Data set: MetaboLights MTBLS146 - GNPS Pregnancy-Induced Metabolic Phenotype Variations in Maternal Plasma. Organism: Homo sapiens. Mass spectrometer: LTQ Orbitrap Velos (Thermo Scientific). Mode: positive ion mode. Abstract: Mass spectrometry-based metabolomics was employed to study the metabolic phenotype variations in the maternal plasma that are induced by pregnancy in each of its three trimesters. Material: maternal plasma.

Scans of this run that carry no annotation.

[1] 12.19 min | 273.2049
111.120 5 | 129.046 6 | 143.059 83 | 161.071 100 | 215.091 3 | 216.184 3 | 217.219 2 | 227.161 4 | 228.170 5 | 229.208 5 | 230.279 5 | 231.163 3 | 241.196 18 | 255.254 3

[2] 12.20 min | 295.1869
183.133 36 | 232.935 100 | 233.985 5 | 238.206 6 | 250.259 5 | 251.109 11 | 252.144 4 | 253.260 3 | 263.289 17 | 264.305 5 | 265.208 10 | 267.334 5 | 277.307 22 | 280.279 4

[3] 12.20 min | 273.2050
111.134 4 | 129.109 6 | 143.080 70 | 161.071 100 | 215.197 4 | 216.189 3 | 227.143 4 | 228.203 6 | 229.255 5 | 230.129 6 | 231.262 4 | 241.181 19 | 243.110 3 | 255.243 3

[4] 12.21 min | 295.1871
183.066 29 | 218.954 3 | 232.925 100 | 233.939 4 | 237.193 3 | 238.298 4 | 250.258 3 | 251.104 7 | 252.310 4 | 263.287 16 | 264.321 5 | 265.184 9 | 267.277 4 | 277.245 22

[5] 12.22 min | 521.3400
502.670 100 | 503.534 59 | 504.337 3

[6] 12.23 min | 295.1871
183.088 18 | 218.892 3 | 232.928 100 | 233.930 5 | 238.235 4 | 251.182 7 | 252.299 4 | 263.313 12 | 264.265 4 | 265.122 6 | 266.116 3 | 267.302 4 | 277.332 14 | 279.343 3

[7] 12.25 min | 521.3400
185.173 5 | 258.243 3 | 461.389 3 | 503.491 100

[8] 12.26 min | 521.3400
185.165 3 | 502.652 100 | 503.599 53

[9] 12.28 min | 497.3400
184.109 100 | 185.084 13 | 478.433 58 | 479.418 49 | 480.046 2

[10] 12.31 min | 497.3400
185.169 4 | 478.686 100 | 479.585 64

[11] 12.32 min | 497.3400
478.729 100 | 480.328 3

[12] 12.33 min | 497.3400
185.199 6 | 479.496 100 | 480.343 3

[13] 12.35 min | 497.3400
185.123 2 | 478.652 100 | 479.386 24

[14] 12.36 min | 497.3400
184.106 100 | 185.062 7 | 258.175 2 | 479.377 90

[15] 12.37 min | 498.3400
184.074 18 | 185.075 6 | 479.554 100 | 480.372 24

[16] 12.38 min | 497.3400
185.083 10 | 258.227 3 | 479.382 100 | 480.019 7

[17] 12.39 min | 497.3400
184.084 92 | 185.072 8 | 479.393 100

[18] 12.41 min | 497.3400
184.082 96 | 185.070 9 | 479.372 100

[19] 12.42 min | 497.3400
184.120 25 | 185.111 2 | 478.659 100 | 479.416 23

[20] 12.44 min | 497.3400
185.088 3 | 478.657 100 | 479.392 26

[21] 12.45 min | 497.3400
184.084 25 | 185.059 2 | 478.566 100 | 479.345 27

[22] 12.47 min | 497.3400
184.181 51 | 185.105 3 | 478.673 100 | 479.399 28

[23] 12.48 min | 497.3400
184.081 24 | 478.582 100 | 479.360 26

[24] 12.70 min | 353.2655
240.287 15 | 279.345 17 | 293.102 100 | 295.260 32 | 307.294 58 | 308.336 50 | 309.230 70 | 310.352 35 | 311.210 38 | 321.361 55 | 323.177 77 | 325.135 67 | 335.336 50 | 338.374 15

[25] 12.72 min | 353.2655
279.309 37 | 293.247 87 | 296.365 29 | 309.365 100 | 311.275 39 | 320.218 64 | 321.356 76 | 322.383 33 | 323.208 60 | 324.098 49 | 325.112 32 | 335.246 100 | 336.665 33 | 338.389 48

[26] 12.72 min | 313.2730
97.131 32 | 103.125 13 | 109.140 87 | 117.132 9 | 123.133 64 | 125.162 17 | 137.156 41 | 149.147 6 | 151.162 20 | 165.190 17 | 187.179 7 | 221.224 18 | 239.281 100 | 281.318 43

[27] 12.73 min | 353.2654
279.161 40 | 281.121 35 | 293.027 100 | 295.229 21 | 307.167 32 | 308.298 81 | 309.133 73 | 310.205 36 | 311.022 26 | 316.192 21 | 321.282 73 | 323.088 70 | 325.168 58 | 335.287 48

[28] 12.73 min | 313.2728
95.098 37 | 103.114 5 | 109.108 37 | 111.102 7 | 123.154 26 | 137.122 13 | 139.112 4 | 151.132 9 | 165.198 7 | 187.174 4 | 221.204 8 | 239.264 42 | 257.304 100 | 281.287 16

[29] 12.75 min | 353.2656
207.174 13 | 279.969 15 | 290.738 14 | 293.001 100 | 308.250 32 | 309.260 54 | 310.371 21 | 320.342 52 | 321.285 48 | 322.402 43 | 323.109 69 | 324.258 14 | 325.174 33 | 335.365 65

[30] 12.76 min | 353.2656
279.322 19 | 293.204 75 | 296.310 28 | 297.136 25 | 307.372 36 | 308.310 80 | 309.292 70 | 310.338 39 | 322.324 17 | 323.102 100 | 324.331 18 | 325.232 52 | 335.343 71 | 338.388 23

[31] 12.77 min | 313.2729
123.157 28 | 137.165 14 | 139.165 4 | 151.165 8 | 165.189 7 | 179.203 2 | 187.132 4 | 201.200 2 | 221.258 9 | 257.319 100 | 257.964 3 | 269.210 2 | 281.299 21

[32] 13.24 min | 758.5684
422.398 3 | 478.369 41 | 479.344 13 | 496.352 100 | 497.358 31 | 498.329 5 | 502.349 72 | 503.330 22 | 504.345 4 | 520.330 21 | 521.330 6 | 575.548 26 | 576.549 10 | 577.501 2

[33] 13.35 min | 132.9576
87.000 7 | 88.101 4 | 88.949 100 | 91.115 3 | 101.027 86 | 105.071 10

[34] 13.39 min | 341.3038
109.125 23 | 111.150 14 | 123.121 21 | 137.152 14 | 151.145 6 | 165.168 5 | 187.191 3 | 193.231 3 | 201.142 5 | 215.216 4 | 249.281 10 | 267.328 25 | 285.354 100 | 309.322 7

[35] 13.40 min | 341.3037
109.132 25 | 111.124 15 | 123.119 24 | 125.134 5 | 137.132 16 | 165.147 4 | 187.135 3 | 193.135 3 | 201.141 5 | 215.252 5 | 249.270 9 | 285.334 100 | 309.293 9 | 323.219 3

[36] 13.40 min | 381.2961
210.191 26 | 254.121 22 | 269.153 35 | 293.163 20 | 321.317 56 | 325.171 37 | 335.358 54 | 336.405 89 | 349.275 100 | 350.084 24 | 351.203 37 | 352.156 24 | 353.204 22 | 363.357 81

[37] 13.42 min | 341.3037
109.147 100 | 111.139 65 | 123.147 83 | 125.165 16 | 137.140 60 | 139.130 11 | 151.171 26 | 165.186 16 | 179.217 15 | 187.148 12 | 201.227 18 | 215.192 14 | 229.244 12 | 309.326 24

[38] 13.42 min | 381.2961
173.186 17 | 210.028 28 | 268.967 30 | 291.192 23 | 293.223 22 | 322.299 24 | 325.200 50 | 334.380 17 | 335.310 69 | 336.270 83 | 337.303 19 | 349.240 100 | 362.337 19 | 363.321 61

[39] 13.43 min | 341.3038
109.135 24 | 111.125 15 | 123.152 21 | 137.110 13 | 151.134 8 | 165.159 5 | 187.134 4 | 193.181 3 | 201.231 4 | 215.241 4 | 249.275 11 | 267.284 22 | 285.326 100 | 309.283 7

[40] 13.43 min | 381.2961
210.131 30 | 269.216 33 | 271.012 16 | 283.340 43 | 293.268 15 | 321.253 53 | 335.070 58 | 336.225 80 | 337.115 25 | 338.359 17 | 348.425 17 | 349.331 100 | 351.249 28 | 363.448 61

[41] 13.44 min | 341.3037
117.131 13 | 123.160 100 | 135.140 13 | 137.157 64 | 151.165 33 | 165.193 21 | 179.200 13 | 187.170 19 | 193.218 13 | 201.250 18 | 215.231 19 | 229.222 13 | 309.358 23 | 323.394 12

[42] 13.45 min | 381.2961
189.226 16 | 269.157 16 | 291.211 19 | 293.236 22 | 321.352 52 | 323.266 29 | 325.218 23 | 335.414 62 | 336.330 100 | 337.408 26 | 349.236 63 | 363.448 36 | 364.369 16 | 372.826 21

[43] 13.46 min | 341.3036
109.140 26 | 123.159 23 | 125.143 5 | 137.142 13 | 151.169 7 | 163.181 3 | 165.178 4 | 173.198 3 | 179.165 3 | 193.221 4 | 215.213 5 | 285.346 100 | 309.277 5 | 323.385 3

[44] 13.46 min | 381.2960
187.209 12 | 240.918 11 | 269.326 47 | 293.228 25 | 305.341 14 | 311.366 14 | 325.340 54 | 336.360 76 | 348.265 14 | 349.356 100 | 353.284 32 | 366.008 15 | 372.437 11 | 374.935 14

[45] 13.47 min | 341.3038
109.142 28 | 123.141 23 | 125.153 4 | 137.136 15 | 151.156 8 | 179.233 3 | 187.229 3 | 193.176 3 | 201.186 4 | 215.201 4 | 229.185 3 | 267.299 27 | 285.352 100 | 309.327 6

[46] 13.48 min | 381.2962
123.160 24 | 221.170 22 | 255.269 22 | 269.222 33 | 305.343 34 | 312.017 16 | 320.157 20 | 325.266 31 | 335.229 82 | 336.369 73 | 345.367 36 | 349.299 100 | 363.342 71 | 372.912 29

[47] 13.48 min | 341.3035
109.137 24 | 111.145 14 | 123.115 19 | 137.150 11 | 151.160 6 | 153.095 4 | 165.168 4 | 179.191 3 | 187.149 3 | 201.183 4 | 215.193 4 | 285.358 100 | 309.344 4 | 323.341 3

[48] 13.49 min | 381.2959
210.144 34 | 269.034 52 | 283.327 73 | 297.291 21 | 321.377 53 | 325.339 78 | 335.396 74 | 336.284 91 | 337.312 28 | 345.369 21 | 349.288 93 | 362.298 14 | 363.406 100 | 371.230 14

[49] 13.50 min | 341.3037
109.136 22 | 123.144 20 | 137.135 13 | 151.115 7 | 165.116 5 | 167.168 3 | 173.119 3 | 187.226 3 | 201.154 4 | 215.181 3 | 265.288 3 | 277.278 3 | 285.329 100 | 309.281 5

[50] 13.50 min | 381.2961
255.219 20 | 269.100 20 | 308.890 18 | 311.249 18 | 321.307 100 | 324.996 29 | 335.224 69 | 336.293 32 | 337.285 31 | 345.201 24 | 349.295 89 | 362.408 22 | 363.347 64 | 364.410 24

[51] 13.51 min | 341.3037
123.157 95 | 125.140 19 | 137.151 54 | 151.166 28 | 173.222 11 | 187.161 17 | 193.195 16 | 201.173 15 | 215.274 17 | 265.325 13 | 267.311 100 | 277.287 12 | 309.373 27 | 323.399 17

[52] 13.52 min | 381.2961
210.081 13 | 211.250 15 | 269.150 19 | 291.267 14 | 293.262 12 | 307.340 18 | 321.291 83 | 325.235 44 | 335.283 63 | 336.337 57 | 337.107 21 | 345.353 13 | 349.302 100 | 363.372 93

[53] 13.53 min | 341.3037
111.150 72 | 123.142 100 | 125.170 20 | 137.159 62 | 151.166 36 | 153.116 13 | 165.209 23 | 179.221 15 | 187.194 20 | 201.189 24 | 215.228 19 | 229.208 15 | 277.302 15 | 309.257 28

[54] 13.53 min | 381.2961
210.087 25 | 269.194 18 | 321.309 100 | 321.953 20 | 324.326 16 | 325.143 15 | 335.246 57 | 336.346 59 | 338.418 27 | 345.308 20 | 349.216 46 | 350.243 15 | 363.356 69 | 364.389 18

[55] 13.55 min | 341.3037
109.144 100 | 123.140 77 | 137.137 54 | 151.139 25 | 153.200 9 | 167.149 9 | 187.169 14 | 193.186 12 | 201.140 15 | 215.268 20 | 229.179 11 | 267.306 74 | 309.376 25 | 323.364 15

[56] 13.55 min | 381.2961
210.116 19 | 269.036 23 | 293.209 14 | 305.270 13 | 321.231 100 | 322.033 15 | 323.317 23 | 325.247 28 | 336.313 54 | 337.261 36 | 338.333 14 | 345.356 14 | 349.240 87 | 353.378 17

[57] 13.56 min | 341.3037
109.117 26 | 111.131 17 | 123.123 22 | 125.128 5 | 137.159 13 | 151.170 6 | 165.170 5 | 179.204 4 | 187.066 4 | 201.148 5 | 215.224 5 | 267.311 26 | 285.311 100 | 309.320 6

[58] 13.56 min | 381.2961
269.039 20 | 283.312 62 | 291.227 16 | 311.327 19 | 321.304 74 | 322.114 13 | 325.266 24 | 336.331 39 | 345.362 24 | 349.273 61 | 350.967 14 | 353.225 12 | 363.380 100 | 364.441 16

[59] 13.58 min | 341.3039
109.129 26 | 111.148 16 | 123.152 23 | 125.143 6 | 137.175 12 | 151.168 6 | 165.151 4 | 201.139 5 | 215.170 4 | 249.302 10 | 267.337 25 | 285.354 100 | 309.342 8 | 323.386 4

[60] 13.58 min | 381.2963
210.069 20 | 283.251 43 | 291.264 26 | 311.121 14 | 321.275 100 | 323.378 18 | 325.079 32 | 335.272 45 | 336.290 31 | 337.357 15 | 345.429 58 | 349.320 72 | 353.167 14 | 363.331 69

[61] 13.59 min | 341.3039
109.133 25 | 111.130 15 | 123.152 23 | 137.136 15 | 151.119 6 | 165.171 4 | 187.069 4 | 201.172 5 | 215.217 4 | 229.160 3 | 267.315 22 | 285.348 100 | 309.316 8 | 323.336 4

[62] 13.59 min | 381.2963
210.173 19 | 265.322 13 | 269.212 15 | 291.209 14 | 307.253 13 | 321.352 99 | 325.218 21 | 335.399 51 | 336.328 54 | 345.279 16 | 349.380 72 | 351.328 12 | 363.412 100 | 365.766 12

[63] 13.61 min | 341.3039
109.136 23 | 111.150 16 | 123.137 20 | 125.122 5 | 137.132 14 | 151.114 8 | 165.133 4 | 187.116 4 | 201.214 5 | 215.178 4 | 249.286 9 | 267.302 26 | 285.312 100 | 309.278 9

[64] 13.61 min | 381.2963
187.099 11 | 265.266 12 | 283.288 50 | 291.224 16 | 293.123 11 | 321.274 100 | 325.242 12 | 335.308 25 | 336.307 39 | 345.215 17 | 349.154 66 | 351.070 19 | 363.324 61 | 366.451 12

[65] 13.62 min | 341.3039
111.137 74 | 123.154 100 | 125.127 20 | 149.182 13 | 151.150 33 | 153.192 14 | 165.169 19 | 173.123 14 | 187.162 17 | 193.192 16 | 201.177 17 | 215.206 16 | 309.319 37 | 323.354 19

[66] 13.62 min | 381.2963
189.233 33 | 210.197 26 | 269.075 26 | 291.233 20 | 293.190 15 | 321.288 100 | 323.347 12 | 325.112 14 | 335.343 78 | 336.367 60 | 337.292 33 | 345.400 38 | 349.262 85 | 351.187 12

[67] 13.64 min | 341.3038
109.145 100 | 111.145 67 | 123.132 83 | 125.121 20 | 137.152 60 | 151.139 30 | 165.148 22 | 187.161 16 | 201.153 16 | 249.294 44 | 267.311 98 | 277.331 15 | 309.315 38 | 323.351 18

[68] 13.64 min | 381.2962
210.189 18 | 241.254 11 | 255.306 20 | 269.164 15 | 279.333 19 | 321.329 100 | 325.402 30 | 335.348 56 | 336.339 39 | 337.409 15 | 345.361 25 | 349.326 38 | 350.148 17 | 353.206 14

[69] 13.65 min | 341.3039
109.102 26 | 111.133 18 | 123.140 21 | 125.116 5 | 137.142 16 | 151.129 8 | 165.156 5 | 201.172 4 | 215.224 4 | 249.289 9 | 267.319 22 | 285.330 100 | 309.365 11 | 323.358 5

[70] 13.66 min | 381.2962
209.058 11 | 267.292 12 | 269.068 18 | 309.356 15 | 323.297 11 | 325.209 29 | 335.317 54 | 336.290 22 | 337.301 17 | 338.364 13 | 345.250 38 | 349.230 68 | 351.257 15 | 363.372 100

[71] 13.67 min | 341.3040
103.099 15 | 123.141 87 | 125.144 18 | 137.129 59 | 151.149 31 | 173.123 17 | 187.135 15 | 193.222 17 | 201.181 16 | 215.225 18 | 267.310 100 | 277.297 13 | 309.318 39 | 323.364 21

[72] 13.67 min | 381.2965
210.091 14 | 241.304 13 | 269.198 25 | 283.245 49 | 291.166 17 | 293.285 12 | 321.400 100 | 325.057 32 | 335.328 64 | 336.345 33 | 337.290 19 | 338.261 14 | 345.395 28 | 349.275 67

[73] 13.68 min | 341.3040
109.104 26 | 111.119 15 | 123.148 21 | 125.150 5 | 137.135 14 | 151.155 7 | 165.146 4 | 201.175 4 | 249.306 9 | 267.322 25 | 277.294 4 | 285.337 100 | 309.300 14 | 323.208 7

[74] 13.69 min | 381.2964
291.210 14 | 293.066 12 | 297.302 12 | 321.273 100 | 322.240 14 | 325.214 28 | 335.322 58 | 336.372 58 | 345.316 29 | 349.247 53 | 350.098 19 | 351.315 13 | 363.444 99 | 372.234 14

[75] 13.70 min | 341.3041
109.108 27 | 123.140 21 | 125.121 5 | 137.136 14 | 151.141 7 | 165.152 5 | 179.155 4 | 187.159 5 | 201.160 5 | 215.204 5 | 267.274 27 | 277.263 4 | 285.334 100 | 309.325 12

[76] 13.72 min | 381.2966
210.195 14 | 255.315 13 | 269.124 18 | 283.350 42 | 321.308 79 | 325.325 18 | 335.276 47 | 336.380 26 | 337.289 14 | 339.353 16 | 345.346 22 | 349.265 46 | 363.418 100 | 377.406 9

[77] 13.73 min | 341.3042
135.151 19 | 137.166 82 | 151.170 40 | 173.159 20 | 179.229 29 | 187.146 30 | 193.182 20 | 201.187 33 | 215.217 35 | 229.211 20 | 277.309 36 | 286.073 17 | 309.375 100 | 323.392 33

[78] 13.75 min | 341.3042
125.126 28 | 137.182 80 | 149.196 18 | 151.199 45 | 165.184 33 | 179.186 21 | 187.218 28 | 193.248 21 | 201.149 32 | 215.162 27 | 229.282 18 | 277.282 33 | 309.374 100 | 323.367 34

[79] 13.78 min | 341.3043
109.109 25 | 111.113 15 | 123.118 20 | 125.115 5 | 137.098 14 | 151.122 7 | 187.139 5 | 215.148 5 | 249.296 10 | 267.268 26 | 277.281 6 | 285.323 100 | 309.310 14 | 323.294 7

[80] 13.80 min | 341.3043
103.132 15 | 123.143 100 | 125.145 20 | 137.124 60 | 151.173 34 | 165.204 16 | 187.112 25 | 193.200 15 | 201.212 19 | 215.215 20 | 229.271 16 | 277.250 28 | 309.352 86 | 323.348 35

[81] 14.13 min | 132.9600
88.075 4 | 88.980 100 | 90.060 2 | 91.057 3 | 101.057 58 | 105.076 10

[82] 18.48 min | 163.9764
104.058 2 | 118.006 19 | 118.988 2 | 131.958 100 | 132.997 3 | 133.956 51 | 135.070 5 | 136.097 5

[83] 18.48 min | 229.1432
111.093 6 | 129.103 37 | 141.080 4 | 147.079 44 | 193.111 12 | 197.040 6 | 211.155 100 | 211.868 3

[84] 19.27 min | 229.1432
111.113 7 | 129.100 37 | 141.131 5 | 147.093 39 | 183.063 2 | 193.134 11 | 197.046 4 | 211.154 100

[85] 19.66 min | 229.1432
83.112 6 | 111.067 7 | 129.102 39 | 141.166 4 | 147.064 43 | 193.118 15 | 197.030 4 | 211.140 100

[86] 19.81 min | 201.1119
101.098 4 | 111.062 29 | 129.073 94 | 147.047 7 | 155.020 3 | 156.992 2 | 165.087 3 | 169.013 12 | 172.999 5 | 183.077 100

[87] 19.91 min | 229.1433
111.149 7 | 129.104 39 | 141.174 4 | 147.090 45 | 193.143 12 | 197.052 4 | 211.153 100

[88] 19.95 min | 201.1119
101.138 4 | 111.120 28 | 129.110 91 | 147.072 7 | 153.200 2 | 155.109 4 | 157.024 3 | 165.113 2 | 169.042 14 | 173.123 4 | 183.131 100

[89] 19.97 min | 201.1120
101.125 3 | 111.112 28 | 129.100 95 | 147.112 8 | 153.150 2 | 155.060 2 | 157.010 3 | 165.151 2 | 169.028 12 | 173.126 4 | 183.138 100
